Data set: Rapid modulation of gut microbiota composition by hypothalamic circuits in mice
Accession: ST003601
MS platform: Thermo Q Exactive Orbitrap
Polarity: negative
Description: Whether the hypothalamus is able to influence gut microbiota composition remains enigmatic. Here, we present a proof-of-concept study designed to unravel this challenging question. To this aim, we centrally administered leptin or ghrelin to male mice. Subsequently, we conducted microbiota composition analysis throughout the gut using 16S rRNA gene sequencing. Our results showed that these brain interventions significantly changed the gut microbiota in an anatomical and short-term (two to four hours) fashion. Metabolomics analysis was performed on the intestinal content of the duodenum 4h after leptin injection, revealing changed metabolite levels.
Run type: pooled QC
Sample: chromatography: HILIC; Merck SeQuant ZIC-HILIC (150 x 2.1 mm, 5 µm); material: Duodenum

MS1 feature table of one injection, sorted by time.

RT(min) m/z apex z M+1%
0.24 223.9005 6.5e4 - -
0.24 163.8407 6.2e4 - -
0.24 170.9453 6.0e4 - -
0.24 240.9107 1.9e4 - -
0.29 87.9732 4.3e4 - -
0.29 106.0422 3.8e4 - -
0.35 61.9886 1.8e5 - -
0.35 330.9188 7.8e4 - -
0.35 104.9551 6.5e4 - -
0.35 94.0122 2.3e4 - -
0.35 115.0414 2.2e4 - -
0.35 742.5396 1.9e4 - -
0.40 177.9070 1.0e5 - -
0.40 91.0129 4.2e4 - -
0.40 146.0471 3.7e4 - -
0.46 108.9033 1.4e5 - -
0.46 70.9462 9.7e4 - -
0.46 155.0475 2.4e4 - -
0.46 142.9741 2.1e4 - -
0.46 124.0087 2.1e4 - -
0.51 92.9287 4.1e5 - -
0.51 91.0269 9.9e4 - -
0.51 179.9037 9.4e4 - -
0.51 92.0106 2.8e4 - -
0.51 144.9277 2.2e4 - -
0.56 94.9259 2.7e5 - -
0.56 130.9585 1.4e5 - -
0.56 110.9003 1.1e5 - -
0.56 208.9350 7.2e4 - -
0.56 170.8718 6.0e4 - -
0.56 193.0365 2.8e4 - -
0.56 166.8617 2.5e4 - -
0.56 159.9732 1.9e4 - -
0.56 119.0263 1.9e4 - -
0.56 344.9800 1.8e4 - -
0.62 66.0097 3.6e5 - -
0.62 102.9579 1.4e5 - -
0.62 312.9290 6.6e4 - -
0.62 232.9321 5.7e4 - -
0.62 160.8982 4.1e4 - -
